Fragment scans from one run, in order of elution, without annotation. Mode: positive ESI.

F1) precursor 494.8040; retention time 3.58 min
80.0537	6
87.0438	13
89.0581	62
102.0648	6
103.0405	10
124.0799	17
131.0679	9
133.0842	100
146.0932	8
155.0985	19
177.1123	62
193.0498	23
199.1240	14
221.1381	19
243.1549	12
265.1677	9
309.1895	7
475.2244	8

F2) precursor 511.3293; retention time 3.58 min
89.0582	100
90.0632	21
124.0796	13
133.0848	96
144.0759	23
166.0909	34
177.1122	58
188.1016	30
210.1167	29
221.1402	18
232.1264	18
254.1382	29
494.3067	35
502.8144	63
503.3175	32
505.2896	51
505.7935	17
509.2831	18

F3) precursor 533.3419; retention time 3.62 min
87.0406	15
89.0585	65
124.0784	24
133.0843	67
144.0775	18
149.0231	24
166.0890	17
177.1121	40
188.1040	15
193.0482	100
221.1356	23
232.1327	36
237.0795	16
519.2391	34
524.8271	23
527.3069	43
527.8157	19
533.3416	20

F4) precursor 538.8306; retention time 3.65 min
87.0424	12
89.0586	100
102.0662	11
124.0793	14
133.0850	97
134.0900	6
146.0946	8
155.0996	30
168.1075	7
177.1118	65
178.1141	9
193.0476	11
199.1234	19
221.1396	30
243.1492	9
265.1630	9
309.1915	7
536.2710	8

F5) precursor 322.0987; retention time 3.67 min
95.0490	3
131.0820	3
159.0586	3
199.0555	3
228.0762	9
236.0709	3
248.0632	3
250.0791	10
256.0736	8
257.1125	3
274.1788	3
278.0856	3
279.0739	3
286.1526	4
290.0751	13
307.0762	18
314.6827	3
322.0997	100

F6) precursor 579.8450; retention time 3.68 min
89.0581	71
133.0847	73
144.0790	22
149.0210	17
166.0905	15
177.1123	45
193.0495	100
194.0526	15
232.1288	16
254.1406	17
563.2706	40
568.8582	20
569.3596	19
571.3339	53
571.8391	34
577.3677	26
577.8674	18
579.8444	86

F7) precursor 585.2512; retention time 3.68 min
125.0911	2
133.0843	2
164.0783	2
182.0829	2
193.0425	2
338.1292	2
395.2271	2
411.1858	2
419.2192	2
537.0576	2
561.2859	2
579.8135	2
582.2415	3
582.3240	100
582.5123	2
582.8262	61
583.3238	20
585.2506	96

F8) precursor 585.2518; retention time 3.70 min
80.0547	9
89.0589	57
102.0669	7
117.0898	7
124.0811	6
131.0722	6
133.0846	55
155.0964	13
168.1076	5
177.1119	31
199.1223	9
221.1369	14
243.1530	12
265.1673	6
582.3238	100
582.8281	71
583.3257	33
585.2516	96

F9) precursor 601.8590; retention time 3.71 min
89.0592	51
124.0812	10
133.0852	73
144.0745	13
175.0945	8
177.1123	31
221.1399	15
232.1290	16
254.1388	11
320.1821	9
590.8659	26
591.3675	17
591.8649	14
593.3442	42
593.8497	27
594.3610	9
599.3829	17
601.8608	100

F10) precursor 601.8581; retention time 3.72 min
87.0447	20
89.0595	100
133.0846	66
144.0768	12
155.0985	12
166.0910	12
177.1096	41
188.1048	12
221.1401	27
276.1615	12
393.1993	12
590.8656	18
591.3713	22
593.3429	33
593.8490	15
599.3846	26
599.8832	38
601.8583	98

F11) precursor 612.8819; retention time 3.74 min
87.0427	11
89.0596	66
117.0887	13
133.0851	100
146.0934	8
177.1102	53
188.1022	20
199.1232	9
221.1393	25
243.1524	14
254.1456	8
265.1624	16
283.1689	7
295.6925	10
309.1866	9
604.3724	9
611.3269	37
612.8820	16

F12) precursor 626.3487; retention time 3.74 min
89.0583	14
133.0845	17
144.0768	9
177.1118	13
188.1034	9
193.0485	43
210.1159	7
245.9374	7
607.2957	14
615.3568	13
615.8622	21
623.0320	98
623.3442	11
623.8768	31
624.0293	23
624.3198	22
624.3719	24
626.3511	100

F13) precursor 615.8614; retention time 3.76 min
87.0406	17
89.0594	68
117.0895	10
133.0850	100
134.0838	8
166.0868	16
177.1110	52
178.1132	10
188.1023	17
210.1165	23
221.1393	18
232.1292	24
243.1527	18
254.1381	10
265.1667	15
276.1505	18
298.1775	8
612.8738	19

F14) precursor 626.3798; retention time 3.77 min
89.0588	53
102.0668	9
124.0806	7
133.0850	59
177.1120	37
193.0492	12
199.1242	15
221.1381	35
243.1494	14
254.1439	7
265.1624	15
615.3537	15
623.0302	100
623.3370	10
623.8678	22
624.0330	40
624.3284	11
624.3781	14

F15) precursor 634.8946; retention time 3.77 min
89.0589	100
133.0851	93
144.0782	10
166.0893	8
177.1117	44
188.1007	14
199.1232	22
219.1100	9
221.1382	14
232.1281	14
243.1507	13
254.1415	13
265.1600	9
274.1811	9
276.1567	10
298.1741	10
633.3394	64
634.8961	28

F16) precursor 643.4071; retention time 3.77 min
87.0456	17
89.0582	100
124.0804	17
133.0848	92
134.0896	13
177.1076	42
221.1379	13
232.1314	20
243.1539	14
265.1604	14
298.1685	11
626.3942	12
634.8934	55
635.4025	32
637.3704	66
637.8778	32
641.3358	15
643.4123	89

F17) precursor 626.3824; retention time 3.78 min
89.0583	26
103.0392	6
133.0853	29
134.0916	5
146.0924	5
155.0977	7
177.1099	35
199.1247	11
221.1388	13
243.1474	9
245.9351	7
265.1615	6
541.0057	7
622.0312	5
623.0309	100
623.8583	5
624.0349	32
624.3716	14

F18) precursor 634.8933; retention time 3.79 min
87.0420	27
89.0590	100
102.0676	12
133.0850	84
144.0746	14
155.0975	29
166.0870	18
177.1125	36
210.1149	11
221.1348	42
235.1178	12
254.1443	10
265.1649	13
295.6956	21
631.3602	11
631.8615	11
633.3408	37
634.8875	21

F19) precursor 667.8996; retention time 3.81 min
89.0601	80
124.0820	14
133.0841	54
155.1022	22
157.0835	17
166.0887	26
177.1103	66
193.0522	84
221.1407	44
254.1388	15
265.1583	19
656.9143	26
657.4116	28
659.3972	27
659.8892	26
665.4171	65
665.9251	33
667.8974	100

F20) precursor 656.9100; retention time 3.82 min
80.0552	17
89.0579	100
102.0672	17
103.0397	34
133.0845	91
144.0780	27
146.0977	17
166.0878	26
177.1085	70
188.1036	21
221.1409	37
243.1555	21
254.1455	17
295.6863	19
653.3855	27
653.8748	25
655.3514	65
656.9114	35

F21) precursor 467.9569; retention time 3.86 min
80.0555	30
89.0597	93
102.0691	19
124.0809	24
131.0726	15
133.0851	100
144.0732	13
146.0946	12
155.0984	12
166.0886	25
168.1084	9
177.1115	58
199.1258	27
210.1171	15
221.1155	10
221.1370	16
232.1257	9
243.1509	23

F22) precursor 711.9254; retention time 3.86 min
89.0593	46
124.0835	26
133.0840	72
134.0896	13
144.0770	17
177.1114	38
193.0499	28
265.1628	16
325.1278	13
496.2982	17
570.3849	13
700.9401	46
701.9505	19
703.4108	24
703.9098	20
709.4400	43
709.9438	58
711.9250	100

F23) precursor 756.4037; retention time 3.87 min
133.0866	12
149.0222	10
177.1123	11
193.0485	100
194.0539	18
205.9229	8
237.0781	44
281.1047	11
369.1491	9
430.0378	8
479.2353	11
558.2325	8
663.9004	8
716.4354	9
739.3731	22
740.3853	10
754.4439	12
756.4032	96

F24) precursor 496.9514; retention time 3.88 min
89.0581	96
102.0664	18
133.0843	100
144.0779	67
166.0923	58
171.1207	16
177.1087	42
188.1024	33
200.1130	14
210.1152	34
221.1353	45
227.1484	16
232.1333	14
235.7935	18
295.1626	15
335.2372	15
481.2657	15
483.9586	23

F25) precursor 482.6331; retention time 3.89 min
80.0534	23
89.0594	81
102.0665	30
124.0799	26
133.0852	83
144.0790	10
155.0974	26
166.0876	40
177.1133	100
188.1035	15
199.1253	27
210.1157	14
221.1409	26
254.1414	13
265.1655	11
428.2764	11
446.2929	16
464.2977	9

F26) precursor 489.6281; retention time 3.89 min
80.0536	18
87.0426	7
89.0578	57
102.0662	12
124.0802	34
133.0850	100
134.0877	8
144.0752	9
146.0919	15
155.0980	27
166.0891	21
168.1059	6
177.1107	47
188.1029	16
199.1285	11
210.1171	13
221.1412	22
243.1471	7

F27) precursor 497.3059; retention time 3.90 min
80.0536	16
87.0427	12
89.0587	95
102.0666	34
124.0819	25
131.0683	8
133.0850	100
144.0741	28
146.0928	23
155.0992	20
166.0903	19
168.1082	23
177.1107	89
188.1038	26
199.1251	15
210.1155	20
221.1370	24
243.1483	11

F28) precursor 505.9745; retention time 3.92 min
80.0546	23
89.0582	67
90.0614	10
102.0661	23
117.0903	8
124.0811	29
133.0851	100
134.0872	9
146.0923	28
155.0987	46
168.1033	11
177.1111	68
178.1160	10
188.1018	14
199.1248	29
221.1368	34
243.1550	15
504.2983	14

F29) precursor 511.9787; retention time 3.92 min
87.0453	11
89.0590	96
102.0658	21
131.0691	16
133.0851	100
144.0736	10
155.0980	40
166.0905	30
177.1107	69
188.1024	39
199.1249	27
208.0656	10
221.1372	29
232.1264	10
301.8478	10
319.2432	12
337.2568	12
462.2721	27

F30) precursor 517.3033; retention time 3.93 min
89.0575	6
126.0215	9
133.0852	9
177.1117	7
199.1460	6
208.0648	8
209.1315	5
213.1643	5
227.1418	9
319.2439	8
337.2520	26
338.2575	8
462.2665	100
463.2686	31
464.2672	8
480.2764	36
481.2787	13
498.2885	18

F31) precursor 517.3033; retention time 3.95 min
126.0210	13
133.0844	7
185.1324	5
199.1476	8
208.0632	7
209.1326	5
213.1623	6
227.1426	8
319.2416	8
337.2518	25
338.2543	6
462.2672	100
463.2711	34
464.2704	7
480.2779	32
481.2813	10
498.2888	13
499.2930	6

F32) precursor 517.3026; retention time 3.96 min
126.0215	16
133.0844	6
183.1156	5
199.1474	9
208.0627	7
209.1324	6
213.1620	7
227.1434	8
227.1790	5
319.2400	9
337.2518	26
338.2559	7
462.2675	100
463.2695	26
464.2700	10
480.2785	33
481.2816	9
498.2888	16

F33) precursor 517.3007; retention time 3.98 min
126.0217	18
185.1330	5
199.1480	8
208.0613	8
209.1335	7
211.1464	4
213.1642	8
227.1424	7
227.1796	7
319.2428	12
337.2516	26
338.2527	8
462.2663	100
463.2691	24
464.2675	7
480.2775	32
481.2805	8
498.2885	8

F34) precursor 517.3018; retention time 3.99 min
126.0211	11
159.1162	4
199.1464	6
208.0626	6
213.1629	6
227.1421	8
227.1784	4
319.2419	8
337.2540	24
338.2562	6
462.2668	100
463.2709	29
464.2709	8
480.2762	32
481.2803	7
482.2777	4
498.2862	11
499.2887	4

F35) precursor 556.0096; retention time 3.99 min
80.0528	6
87.0428	9
89.0583	18
124.0770	9
133.0840	24
146.0928	6
155.0998	8
166.0910	8
177.1110	14
221.1396	11
243.1560	6
500.2107	15
518.2301	12
536.2341	14
538.2778	6
553.3829	19
554.2452	100
554.3851	9

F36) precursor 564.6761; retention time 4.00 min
80.0546	18
87.0448	16
89.0591	100
102.0664	32
111.0737	9
124.0809	25
133.0846	91
134.0906	10
146.0937	19
155.0988	25
166.0854	8
177.1124	68
188.1024	8
199.1222	39
221.1378	39
243.1460	9
561.2639	14
562.2688	9

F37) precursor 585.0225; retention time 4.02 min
89.0589	99
102.0657	19
133.0836	100
134.0890	17
144.0785	39
146.0945	37
155.0974	16
166.0895	40
177.1108	70
188.1034	27
199.1241	34
210.1184	37
221.1366	57
232.1228	19
254.1415	18
265.1642	28
276.1610	17
577.6789	19

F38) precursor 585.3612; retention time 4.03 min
80.0535	17
89.0612	41
111.0740	13
122.0645	10
124.0814	13
133.0848	100
144.0727	19
161.1193	10
166.0907	18
177.1117	79
188.1004	24
199.1237	29
210.1094	18
221.1380	32
243.1531	38
485.0129	13
569.3152	11
578.0007	12

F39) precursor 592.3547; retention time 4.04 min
87.0421	12
89.0593	66
102.0665	20
124.0803	34
133.0852	100
144.0774	23
155.0969	12
177.1109	67
199.1239	23
210.1209	12
221.1362	27
232.1278	20
243.1508	10
265.1621	25
276.8526	9
299.1891	9
327.2038	11
353.2267	9

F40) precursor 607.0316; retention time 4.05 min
80.0544	17
89.0586	65
102.0664	11
111.0722	9
117.0920	10
124.0794	24
131.0672	8
133.0849	100
144.0791	17
155.0988	33
159.0581	9
177.1121	56
188.1020	11
199.1259	18
212.8091	9
221.1375	24
265.1727	12
393.2103	13

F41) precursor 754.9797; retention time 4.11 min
93.0714	4
175.0988	4
180.1454	4
193.0051	4
201.1305	5
297.2199	5
313.1136	3
338.7154	4
372.8199	100
373.8205	7
444.0034	4
540.2007	4
604.2678	4
628.9770	6
629.9641	18
660.2698	4
750.9354	6
754.9790	52

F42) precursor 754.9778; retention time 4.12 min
83.0519	3
157.0844	3
187.0759	6
217.9180	4
245.9097	5
363.9934	4
372.7714	3
372.8201	80
373.8317	6
461.9032	4
628.9790	5
629.6510	4
629.9648	11
633.2924	3
634.7745	3
638.6359	3
675.3649	3
754.9796	100

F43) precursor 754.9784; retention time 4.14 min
133.0885	5
135.1131	4
149.9996	5
172.0943	4
187.0059	5
244.0808	6
324.7035	5
372.8179	58
406.1130	5
423.1444	5
506.0848	5
521.2874	6
533.3109	4
629.9711	23
645.6655	5
734.9380	5
753.3772	6
754.9779	100

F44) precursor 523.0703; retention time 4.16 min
89.0585	73
102.0663	36
110.0317	12
124.0803	51
133.0863	100
146.0919	46
155.0984	55
166.0881	12
168.1076	35
175.0938	12
177.1111	63
220.8036	11
221.1361	41
280.1579	15
341.7016	12
439.0996	12
455.4282	11
457.1165	14

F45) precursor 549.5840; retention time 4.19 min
80.0542	24
87.0424	17
89.0579	100
103.0385	14
133.0835	39
146.0929	19
158.0985	13
177.1122	52
221.1382	31
232.1307	16
243.1512	13
287.1645	25
313.1046	13
313.2207	14
416.9016	17
431.1996	12
509.2049	20
547.3270	15

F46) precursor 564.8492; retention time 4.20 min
87.0449	11
89.0585	54
124.0806	27
133.0837	100
146.0926	24
155.0983	14
177.1124	45
182.0983	10
199.1256	14
221.1399	26
232.1319	16
265.1649	11
270.8392	13
281.9038	12
283.1888	11
287.1678	15
337.9247	10
562.3355	11

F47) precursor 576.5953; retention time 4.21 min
87.0415	9
89.0587	54
102.0672	11
124.0807	12
133.0834	100
134.0856	9
146.0906	27
155.0993	14
159.1037	9
168.1028	21
177.1121	38
199.1247	9
221.1367	29
243.0490	8
243.1576	14
254.1337	10
309.1909	8
505.8214	8

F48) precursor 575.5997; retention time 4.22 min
80.0547	21
89.0585	100
102.0677	36
124.0780	18
131.0693	14
133.0839	100
146.0924	31
151.0657	17
155.0983	33
177.1136	54
188.1014	26
210.1148	27
221.1402	19
251.8284	14
257.1105	33
287.1694	16
331.8862	17
353.2150	20

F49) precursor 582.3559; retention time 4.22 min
87.0419	22
89.0590	98
102.0691	23
124.0802	18
131.0691	20
133.0833	100
146.0931	25
155.0979	25
160.8584	16
166.0901	23
177.1112	48
188.0973	18
199.1211	15
210.1187	23
221.1343	49
243.1494	20
290.1579	14
295.6913	14

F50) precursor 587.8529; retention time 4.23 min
80.0532	33
87.0438	20
89.0578	72
102.0686	43
124.0807	24
133.0852	100
146.0967	20
177.1119	64
199.1272	30
207.1298	20
210.1206	21
221.1397	56
223.1497	14
244.1586	17
265.1597	17
298.1657	29
415.2558	24
586.0514	22

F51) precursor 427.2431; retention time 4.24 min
98.1307	7
116.0616	5
142.0627	5
169.1006	7
175.1324	5
183.0979	6
188.9766	5
199.1394	5
202.1187	6
230.1117	6
253.2094	16
281.0610	5
307.1563	7
365.1061	6
398.8469	5
417.8845	6
425.1750	20
427.2484	100

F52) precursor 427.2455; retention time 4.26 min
93.0671	6
95.0862	9
101.0653	6
159.1119	6
165.0739	8
173.1309	9
176.9696	6
200.0772	5
254.0527	6
302.3505	6
355.2555	8
383.0155	8
389.1560	7
389.2618	7
403.1294	6
410.2742	6
425.1899	7
427.2469	100

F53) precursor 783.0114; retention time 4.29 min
100.1107	79
133.0927	7
169.0663	7
183.1151	8
239.1783	7
278.7781	8
321.0449	11
328.8611	9
478.3337	7
544.2225	10
601.9720	8
657.0018	9
658.0013	30
660.0172	8
681.8869	7
687.0676	7
712.7856	8
783.0018	100

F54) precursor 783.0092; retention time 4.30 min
100.1119	14
136.9710	5
177.1093	6
301.8367	5
365.0399	5
372.8181	5
394.1579	5
456.2839	5
464.2912	5
657.9907	10
658.9957	5
659.9963	11
668.1779	5
717.7902	5
748.8935	6
779.1132	6
780.4530	6
783.0099	100

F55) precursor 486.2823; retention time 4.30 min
89.0582	14
107.0670	5
124.0822	5
133.0831	5
161.0791	6
206.0752	5
296.0588	7
317.1848	5
332.1313	5
334.1250	5
337.2605	9
406.6741	5
420.0883	5
433.0586	6
468.2711	8
476.0465	5
484.0046	5
486.2819	100

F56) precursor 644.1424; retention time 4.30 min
80.0553	13
89.0583	75
90.0629	12
102.0665	38
124.0795	39
133.0848	100
144.0775	33
146.0963	36
149.0621	14
155.0978	25
177.1123	91
188.1019	16
199.1340	22
212.1384	16
219.1177	15
221.1373	78
222.1256	14
322.8578	13

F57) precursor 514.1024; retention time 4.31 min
89.0583	7
133.0848	10
141.0171	8
155.1014	4
159.0276	3
188.1048	4
202.0765	11
203.0823	15
206.0644	14
224.0768	100
238.0539	52
239.0565	9
240.0509	17
273.0221	61
274.0250	13
275.0194	32
293.0259	4
321.2043	4

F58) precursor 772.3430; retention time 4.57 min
80.0585	16
133.0866	29
188.1025	27
193.0539	23
221.1321	16
237.0730	17
241.8228	15
266.1746	15
308.2253	16
385.0901	100
387.0977	16
417.7693	16
429.1219	16
561.1947	19
723.4439	17
755.3193	36
770.4557	23
772.3458	76

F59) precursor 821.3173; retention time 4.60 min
87.0422	7
133.0680	8
155.0993	7
193.0511	7
212.9975	7
215.0286	11
243.1500	6
329.0158	6
375.7978	11
386.1133	6
386.1657	8
430.1108	7
659.1949	9
679.8981	7
739.5506	8
784.0267	7
817.3671	9
821.3222	100

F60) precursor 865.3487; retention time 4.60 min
89.0608	6
133.0808	12
181.1582	7
190.1168	6
298.1695	7
319.2241	8
373.9003	7
386.0884	6
397.2325	7
430.1115	8
512.0248	6
638.0532	6
714.2527	7
719.0307	7
812.4238	6
862.3776	7
862.5043	6
865.3502	100

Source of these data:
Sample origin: Homo sapiens
Acquired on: maXis impact HD
Study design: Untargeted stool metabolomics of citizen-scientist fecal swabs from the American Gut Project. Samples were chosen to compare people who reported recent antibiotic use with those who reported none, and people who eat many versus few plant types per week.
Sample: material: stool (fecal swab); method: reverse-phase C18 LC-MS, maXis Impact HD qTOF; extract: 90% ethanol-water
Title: American Gut Phase 1 - Metabolomics
Accession: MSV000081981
